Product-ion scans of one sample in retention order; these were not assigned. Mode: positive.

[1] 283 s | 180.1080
dominant [above 20% of base peak]: 45.0353 56.9662 108.0857 180.1063 | intermediate [5-20%]: 73.0276 93.0594 97.9943 134.1020 137.1100 165.0845

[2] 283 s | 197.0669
dominant [above 20% of base peak]: 40.9632 56.9683 62.9919 70.9588 83.9786 93.0581 108.0185 138.9973 142.9570 180.1025

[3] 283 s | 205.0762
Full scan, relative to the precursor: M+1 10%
dominant [above 20% of base peak]: 56.9651 85.0302 86.0349 118.0676 144.0850 146.0621 | intermediate [5-20%]: 60.0816 61.0858 74.0267 132.0851

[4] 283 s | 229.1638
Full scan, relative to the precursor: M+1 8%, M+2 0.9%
dominant [above 20% of base peak]: 70.0667 142.0896 229.1637 | intermediate [5-20%]: 58.0661 60.0806 96.0838 114.0586 116.0741 124.0795 | minor [below 5%]: 59.0739

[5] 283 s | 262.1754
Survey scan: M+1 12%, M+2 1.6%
dominant [above 20% of base peak]: 85.0302 | intermediate [5-20%]: 60.0827 83.0526 101.0619 103.0395 229.1637 | minor [below 5%]: 57.0352 70.0678 142.0896 144.1052

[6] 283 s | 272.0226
dominant [above 20% of base peak]: 70.0667 75.0288 85.0289 98.9803 99.9769 103.0395 154.9350 169.1412 171.0548 173.0919

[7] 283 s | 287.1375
dominant [above 20% of base peak]: 110.0745 124.0106 156.0320 170.0582 | intermediate [5-20%]: 56.9641 71.9543 72.0843 98.9775 174.0510 214.1039

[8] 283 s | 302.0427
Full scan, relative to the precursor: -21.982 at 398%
dominant [above 20% of base peak]: 56.9662 118.0890 132.9668 147.9877 172.9477 173.9935 176.0461 202.0193 220.0339 260.9617

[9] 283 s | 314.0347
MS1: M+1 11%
dominant [above 20% of base peak]: 98.9775 156.0355 214.9561 273.1190 | intermediate [5-20%]: 86.9590 139.0139 147.9911 172.9403 174.0528 255.1103

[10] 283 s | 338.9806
dominant [above 20% of base peak]: 98.9775 144.0732 256.9745 | intermediate [5-20%]: 74.0254 86.0636 98.0625 154.9332 156.0425 214.9643 298.0454

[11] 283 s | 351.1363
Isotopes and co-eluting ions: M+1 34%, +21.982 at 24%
dominant [above 20% of base peak]: 98.9747 144.0782 147.9894 170.0545 217.0319 220.0276 256.9836 351.1396 | intermediate [5-20%]: 53.0139 55.9514

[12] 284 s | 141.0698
dominant [above 20% of base peak]: 95.0617 | intermediate [5-20%]: 42.0342 54.0360 54.9875 68.0521 71.9544 81.0452 98.9790 99.9798 | minor [below 5%]: 55.9893

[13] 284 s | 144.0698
dominant [above 20% of base peak]: 58.9789 84.0818 | intermediate [5-20%]: 56.0514 75.9471 102.9768 112.0087 129.0773 | minor [below 5%]: 43.0176 55.0563 58.0683

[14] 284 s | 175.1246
dominant [above 20% of base peak]: 70.0667 | intermediate [5-20%]: 60.0599 72.0808 116.0727 | minor [below 5%]: 71.0501 88.0199 98.0625

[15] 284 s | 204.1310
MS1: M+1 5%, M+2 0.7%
dominant [above 20% of base peak]: 85.0316 | minor [below 5%]: 60.0828

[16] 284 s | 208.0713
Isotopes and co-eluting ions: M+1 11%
dominant [above 20% of base peak]: 85.0316 | intermediate [5-20%]: 60.0817 | minor [below 5%]: 98.0625

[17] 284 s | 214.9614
dominant [above 20% of base peak]: 56.9652 70.0667 98.9762 112.9253 116.0712 154.9386 | intermediate [5-20%]: 54.9885 72.0856 98.0667 142.9571

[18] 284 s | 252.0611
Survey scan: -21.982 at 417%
dominant [above 20% of base peak]: 56.9652 83.9748 138.0976 170.0546 245.1578 | intermediate [5-20%]: 72.9605 82.9810 101.0620 124.0498 179.0950

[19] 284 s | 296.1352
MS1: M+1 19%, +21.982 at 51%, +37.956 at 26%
dominant [above 20% of base peak]: 46.0673 85.0420 136.0769 147.0456 149.0291 156.0338 165.0575 198.0659 216.0704 262.0778

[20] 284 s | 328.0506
dominant [above 20% of base peak]: 56.9641 57.0713 64.9330 134.0614 150.0602 156.0409 156.9656 170.0510 214.9604 287.1442

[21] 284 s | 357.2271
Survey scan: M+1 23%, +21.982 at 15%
dominant [above 20% of base peak]: 70.0655 169.1450 254.0163 272.0217 | intermediate [5-20%]: 62.0419 72.0868 98.9776 123.0454 144.0649 158.0839

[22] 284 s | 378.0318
dominant [above 20% of base peak]: 58.0480 99.0713 136.1196 138.0348 211.9626 214.9645 220.0341 270.9727 337.1223 359.9988

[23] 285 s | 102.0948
dominant [above 20% of base peak]: 42.0350 58.0671 59.0749 | intermediate [5-20%]: 41.0414 43.0580 44.0541 46.9952 74.0072 74.9422 102.0957

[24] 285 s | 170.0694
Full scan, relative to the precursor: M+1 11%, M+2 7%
dominant [above 20% of base peak]: 138.0394 139.0484 170.0688 | intermediate [5-20%]: 53.0384 65.0427 70.9966 97.0144 99.0291 140.0545 152.0618

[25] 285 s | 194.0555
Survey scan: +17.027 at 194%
dominant [above 20% of base peak]: 58.9939 74.0072 100.0217 112.0307 120.0409 148.0455 | intermediate [5-20%]: 43.0202 44.0504 44.9796 62.9907

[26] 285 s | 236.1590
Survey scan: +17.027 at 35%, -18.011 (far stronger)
dominant [above 20% of base peak]: 45.0258 82.9462 85.0897 94.8670 95.0354 98.1012 100.0287 103.0593 116.1102 172.1351

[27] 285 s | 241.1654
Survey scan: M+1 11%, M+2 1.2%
dominant [above 20% of base peak]: 58.0660 98.9773 241.1643 | intermediate [5-20%]: 84.0828 128.1112 196.1003 | minor [below 5%]: 70.0665 98.0985 144.1049 168.1062

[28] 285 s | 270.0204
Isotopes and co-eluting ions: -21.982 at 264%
dominant [above 20% of base peak]: 98.9787 241.1665 | intermediate [5-20%]: 58.0639 84.0802 128.1128 188.0123 196.1043 | minor [below 5%]: 81.9992 102.9523 103.9243

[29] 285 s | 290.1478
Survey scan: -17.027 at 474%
dominant [above 20% of base peak]: 52.9586 57.0351 98.9801 117.0799 153.0216 167.1255 168.0551 170.0505 182.1865 189.9656

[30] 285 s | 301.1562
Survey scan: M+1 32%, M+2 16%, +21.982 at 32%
dominant [above 20% of base peak]: 42.0523 47.9723 50.9550 70.0524 71.9876 75.0384 111.0704 123.0591 153.0268 170.0597

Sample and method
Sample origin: Homo sapiens
Mass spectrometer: ABI Sciex 6600 TripleTOF
Study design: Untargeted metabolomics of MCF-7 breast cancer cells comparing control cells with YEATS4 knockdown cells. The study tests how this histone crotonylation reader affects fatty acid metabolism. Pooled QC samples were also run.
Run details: genotype: wild type; strain: MCF-7; material: breast cancer cells; chromatography: Reversed phase; ACQUITY UPLC BEH Amide (100 x 2.1mm,1.7um)
Dataset: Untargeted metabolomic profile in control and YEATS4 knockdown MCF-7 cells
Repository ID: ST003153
